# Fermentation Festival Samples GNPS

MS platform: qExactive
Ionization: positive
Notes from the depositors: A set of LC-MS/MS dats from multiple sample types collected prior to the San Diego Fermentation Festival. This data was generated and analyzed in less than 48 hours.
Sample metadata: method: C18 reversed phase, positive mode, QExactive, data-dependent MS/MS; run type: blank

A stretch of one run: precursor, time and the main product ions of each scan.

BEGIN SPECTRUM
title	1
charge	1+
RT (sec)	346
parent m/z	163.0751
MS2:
105.0338 = 100
139.9820 = 11
163.0752 = 38
END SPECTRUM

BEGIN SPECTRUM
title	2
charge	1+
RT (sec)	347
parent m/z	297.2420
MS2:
107.0857 = 3
109.1014 = 9
121.1012 = 6
123.1169 = 5
135.1168 = 4
141.1271 = 7
151.1479 = 2
153.1273 = 4
169.1221 = 7
169.1585 = 22
183.1378 = 100
251.2365 = 18
279.2315 = 4
END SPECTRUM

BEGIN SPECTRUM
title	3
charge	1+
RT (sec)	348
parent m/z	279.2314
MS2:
105.0701 = 7
107.0858 = 53
109.1014 = 50
111.0807 = 12
117.0701 = 6
119.0858 = 7
121.1013 = 52
123.1168 = 25
125.0961 = 8
131.0856 = 13
133.1011 = 9
135.0804 = 11
135.1168 = 62
137.0961 = 8
137.1323 = 14
141.1275 = 11
145.1012 = 9
147.1166 = 8
149.0960 = 15
149.1323 = 15
151.1481 = 6
153.1272 = 100
159.1166 = 9
161.1322 = 7
163.1114 = 10
163.1478 = 7
169.1582 = 6
173.1324 = 6
181.1586 = 6
183.1378 = 47
219.2101 = 8
233.2261 = 15
243.2103 = 11
251.2366 = 12
261.2209 = 20
279.2314 = 27
END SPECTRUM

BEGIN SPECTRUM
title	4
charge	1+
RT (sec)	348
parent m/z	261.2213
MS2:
105.0702 = 7
107.0858 = 16
109.1014 = 10
117.0701 = 5
119.0856 = 9
121.1013 = 22
123.1169 = 4
131.0855 = 13
133.1010 = 9
135.0803 = 5
135.1167 = 16
137.0961 = 4
137.1323 = 5
145.1010 = 8
147.1167 = 9
149.0234 = 4
149.0959 = 12
149.1324 = 13
151.1480 = 4
159.1166 = 11
161.1322 = 10
163.1115 = 5
163.1479 = 9
173.1323 = 10
175.1478 = 5
177.1276 = 7
177.1633 = 6
179.1426 = 4
187.1482 = 6
189.1637 = 3
191.1424 = 4
201.1639 = 3
217.1944 = 3
233.2259 = 7
243.2104 = 46
261.2209 = 100
END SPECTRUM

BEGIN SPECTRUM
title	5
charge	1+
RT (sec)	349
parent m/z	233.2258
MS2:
107.0858 = 26
109.1014 = 17
121.1013 = 100
123.1169 = 7
135.1168 = 89
137.1326 = 13
149.1325 = 31
151.1482 = 16
163.1483 = 9
165.1634 = 2
177.1636 = 6
191.1793 = 5
233.2260 = 86
END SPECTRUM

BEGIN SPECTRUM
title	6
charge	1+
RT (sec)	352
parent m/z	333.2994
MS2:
107.0704 = 15
133.0858 = 62
149.0591 = 3
150.0632 = 3
151.0964 = 100
173.1202 = 3
287.1546 = 2
END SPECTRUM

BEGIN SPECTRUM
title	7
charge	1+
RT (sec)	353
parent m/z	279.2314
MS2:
105.0701 = 4
107.0858 = 60
109.1014 = 29
111.0808 = 6
119.0858 = 3
121.1013 = 100
123.1168 = 10
125.0598 = 3
131.0853 = 3
133.1012 = 3
135.0806 = 3
135.1167 = 75
137.1323 = 12
139.0752 = 2
145.1006 = 3
147.1163 = 8
149.0233 = 7
149.0962 = 3
149.1323 = 27
151.1481 = 11
153.1278 = 3
159.1170 = 3
161.1325 = 3
163.1115 = 6
163.1475 = 6
167.1428 = 18
173.1317 = 4
177.1641 = 3
187.1476 = 2
191.1787 = 2
219.2085 = 2
233.2261 = 39
243.2101 = 14
261.2211 = 10
279.2312 = 7
END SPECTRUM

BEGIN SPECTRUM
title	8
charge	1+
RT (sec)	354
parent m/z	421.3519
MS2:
111.1170 = 6
113.1326 = 4
125.1324 = 2
133.0859 = 100
151.0959 = 7
177.1119 = 14
180.9890 = 4
195.1219 = 6
239.1489 = 11
END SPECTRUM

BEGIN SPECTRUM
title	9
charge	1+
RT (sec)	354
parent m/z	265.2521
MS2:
107.0857 = 29
109.1014 = 56
111.0810 = 11
111.1170 = 29
113.0964 = 3
121.1012 = 55
123.1169 = 27
125.0960 = 7
125.1325 = 8
127.1115 = 3
135.1167 = 60
137.1325 = 12
139.1117 = 8
149.0230 = 2
149.1324 = 47
151.1478 = 11
153.1269 = 3
155.1423 = 2
163.1478 = 25
165.1636 = 9
167.1422 = 2
177.1633 = 21
191.1790 = 12
205.1947 = 3
219.1733 = 3
223.1490 = 2
247.1695 = 3
247.2415 = 73
265.2522 = 100
END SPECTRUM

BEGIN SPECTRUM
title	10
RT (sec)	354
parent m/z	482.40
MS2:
111.1171 = 5
113.1329 = 4
117.0910 = 4
125.1326 = 3
127.1484 = 2
133.0859 = 100
151.0965 = 2
177.1119 = 22
195.1223 = 4
239.1485 = 4
283.1747 = 11
END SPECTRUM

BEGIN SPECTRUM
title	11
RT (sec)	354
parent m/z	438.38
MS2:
111.1170 = 5
113.1326 = 4
125.1324 = 2
127.1481 = 3
133.0859 = 100
151.0963 = 6
177.1119 = 15
195.1227 = 7
239.1485 = 25
421.3530 = 3
END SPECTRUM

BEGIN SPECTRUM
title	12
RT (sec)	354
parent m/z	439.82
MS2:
102.0679 = 8
111.1170 = 3
117.0910 = 5
124.0806 = 5
131.0703 = 3
133.0859 = 100
134.0892 = 19
151.0960 = 4
177.1120 = 15
178.1153 = 4
195.1225 = 4
239.1483 = 11
240.1520 = 7
END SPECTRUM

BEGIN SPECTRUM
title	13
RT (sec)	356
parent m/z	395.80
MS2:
102.0679 = 8
107.0707 = 5
111.1168 = 3
117.0912 = 4
124.0806 = 5
131.0703 = 3
133.0859 = 100
134.0892 = 15
151.0962 = 7
152.0997 = 2
177.1120 = 15
178.1152 = 4
195.1227 = 27
196.1259 = 15
337.1836 = 2
378.3300 = 4
END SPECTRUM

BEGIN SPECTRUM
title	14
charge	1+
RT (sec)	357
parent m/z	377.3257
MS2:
107.0705 = 10
111.1172 = 4
133.0858 = 100
151.0961 = 16
177.1120 = 13
195.1225 = 41
END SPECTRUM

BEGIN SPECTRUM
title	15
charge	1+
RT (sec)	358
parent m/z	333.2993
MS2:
107.0708 = 13
111.1171 = 3
113.1327 = 3
133.0859 = 66
151.0963 = 100
END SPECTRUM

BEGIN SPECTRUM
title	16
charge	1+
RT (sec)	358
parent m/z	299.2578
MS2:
105.0702 = 15
107.0857 = 28
109.1013 = 81
111.0806 = 19
111.1170 = 51
113.0962 = 100
119.0853 = 22
121.1010 = 38
123.1167 = 39
125.0960 = 11
125.1327 = 10
127.1115 = 52
133.1010 = 39
135.1168 = 42
137.0959 = 10
137.1324 = 31
141.1270 = 10
147.1169 = 36
149.1324 = 26
151.1116 = 10
151.1473 = 17
161.1320 = 36
163.1483 = 22
165.1270 = 14
165.1636 = 10
169.1220 = 10
175.1480 = 26
179.1432 = 16
179.1793 = 9
189.1639 = 15
193.1580 = 9
235.2414 = 22
245.2262 = 35
253.2523 = 22
263.2371 = 21
299.2584 = 10
END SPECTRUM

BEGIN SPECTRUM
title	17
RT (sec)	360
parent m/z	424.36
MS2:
107.0704 = 4
111.1169 = 4
117.0911 = 4
133.0859 = 100
151.0964 = 9
169.1940 = 2
177.1120 = 14
195.1227 = 7
239.1486 = 12
END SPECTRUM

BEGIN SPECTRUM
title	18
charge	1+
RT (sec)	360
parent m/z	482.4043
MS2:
111.1172 = 5
113.1327 = 4
117.0910 = 4
125.1329 = 2
127.1483 = 3
133.0859 = 100
151.0967 = 2
177.1120 = 23
195.1226 = 5
239.1483 = 4
283.1746 = 11
END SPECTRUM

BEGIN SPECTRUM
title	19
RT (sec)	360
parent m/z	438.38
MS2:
111.1171 = 4
113.1324 = 3
117.0912 = 2
127.1483 = 3
133.0858 = 100
151.0962 = 7
177.1119 = 16
195.1226 = 7
239.1485 = 24
END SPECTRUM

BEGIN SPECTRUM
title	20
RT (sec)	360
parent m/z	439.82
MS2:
102.0679 = 7
111.1172 = 3
117.0910 = 4
124.0808 = 6
133.0858 = 100
134.0892 = 21
151.0963 = 4
177.1120 = 13
178.1151 = 4
195.1223 = 4
196.1261 = 3
239.1483 = 11
240.1522 = 8
END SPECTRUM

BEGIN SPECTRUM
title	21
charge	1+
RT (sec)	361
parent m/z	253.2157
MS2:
101.0603 = 2
105.0702 = 39
107.0858 = 41
109.0651 = 10
109.1014 = 100
111.0807 = 3
111.1170 = 18
113.0601 = 3
113.0961 = 2
119.0857 = 72
121.1013 = 32
123.0806 = 25
123.1169 = 45
125.0961 = 3
127.0753 = 6
133.1011 = 64
135.1168 = 31
137.0960 = 27
137.1323 = 19
139.1113 = 3
141.1272 = 19
147.1168 = 41
149.1323 = 10
151.1116 = 12
151.1481 = 9
153.1267 = 3
161.0643 = 3
161.1323 = 25
165.1270 = 8
175.1481 = 9
179.1428 = 2
191.1788 = 6
193.1949 = 8
217.1951 = 24
235.2060 = 5
253.2168 = 2
END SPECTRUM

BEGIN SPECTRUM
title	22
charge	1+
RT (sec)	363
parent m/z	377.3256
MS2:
107.0705 = 9
111.1168 = 5
133.0859 = 100
151.0963 = 16
177.1121 = 9
195.1225 = 37
END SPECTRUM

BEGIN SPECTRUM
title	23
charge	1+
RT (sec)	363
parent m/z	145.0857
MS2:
103.9560 = 35
114.7221 = 5
121.9663 = 100
122.0196 = 29
END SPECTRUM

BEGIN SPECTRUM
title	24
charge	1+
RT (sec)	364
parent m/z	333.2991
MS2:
107.0704 = 10
111.1167 = 4
113.1326 = 3
133.0858 = 57
151.0963 = 100
314.0542 = 2
END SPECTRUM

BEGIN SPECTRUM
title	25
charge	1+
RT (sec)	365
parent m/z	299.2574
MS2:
105.0703 = 11
107.0858 = 16
109.1014 = 64
111.0807 = 14
111.1169 = 26
119.0855 = 21
121.1012 = 20
123.1170 = 35
125.1323 = 6
127.1121 = 5
133.1011 = 33
135.1168 = 14
137.0960 = 9
137.1323 = 35
139.1115 = 3
141.1270 = 12
147.1167 = 23
149.1321 = 13
151.1116 = 9
151.1481 = 8
155.1069 = 6
155.1428 = 100
161.1325 = 20
163.1475 = 12
165.1275 = 9
165.1631 = 8
175.1481 = 17
179.1424 = 5
179.1793 = 5
181.1585 = 3
183.1741 = 7
189.1637 = 10
235.2413 = 8
245.2260 = 31
253.2525 = 15
263.2364 = 16
END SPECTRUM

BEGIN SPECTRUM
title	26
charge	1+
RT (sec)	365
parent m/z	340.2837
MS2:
105.0699 = 2
107.0857 = 3
109.1014 = 8
111.1170 = 6
119.0853 = 3
121.1011 = 4
123.1168 = 4
128.1435 = 3
133.1011 = 5
135.1165 = 3
137.0959 = 4
137.1321 = 3
142.1589 = 11
147.1166 = 6
149.1322 = 3
151.1112 = 3
154.1223 = 5
161.1322 = 5
163.1482 = 3
165.1272 = 3
172.1329 = 5
175.1481 = 3
179.1428 = 3
184.1692 = 3
245.2258 = 9
263.2364 = 15
280.2630 = 30
298.2735 = 100
318.2032 = 2
322.2732 = 10
340.2838 = 72
END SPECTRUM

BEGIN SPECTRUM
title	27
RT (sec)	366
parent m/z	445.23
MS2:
177.0285 = 7
179.0675 = 30
202.9714 = 1
231.0392 = 2
233.0911 = 2
259.0337 = 40
277.0439 = 3
287.1012 = 10
289.1167 = 3
315.0960 = 60
333.1065 = 21
343.1637 = 20
345.1797 = 5
371.1585 = 13
389.1691 = 58
445.2320 = 100
END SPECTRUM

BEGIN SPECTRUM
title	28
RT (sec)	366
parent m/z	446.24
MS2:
177.0283 = 6
178.0317 = 2
179.0675 = 17
180.0709 = 11
202.9706 = 1
231.0385 = 2
233.0921 = 1
259.0336 = 24
260.0370 = 17
277.0433 = 1
278.0483 = 1
287.1014 = 4
288.1047 = 5
289.1168 = 1
290.1198 = 2
315.0960 = 23
316.0994 = 35
333.1065 = 8
334.1099 = 13
343.1636 = 5
344.1672 = 15
345.1796 = 1
346.1830 = 4
371.1593 = 3
372.1621 = 10
389.1687 = 12
390.1724 = 45
446.2353 = 100
END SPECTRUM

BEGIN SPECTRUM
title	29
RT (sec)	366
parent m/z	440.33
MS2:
102.0678 = 2
133.0858 = 42
134.0892 = 17
135.0903 = 9
151.0962 = 3
152.9944 = 6
162.9787 = 7
177.1117 = 5
178.1154 = 3
180.9894 = 100
198.9998 = 5
237.0519 = 13
239.1483 = 3
240.1517 = 4
241.1533 = 5
311.1250 = 4
END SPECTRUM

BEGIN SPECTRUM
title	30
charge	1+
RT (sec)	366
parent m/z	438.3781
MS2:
111.1168 = 3
113.1325 = 3
117.0912 = 3
127.1481 = 2
133.0858 = 100
151.0966 = 8
177.1117 = 17
183.2105 = 2
195.1221 = 8
239.1485 = 23
END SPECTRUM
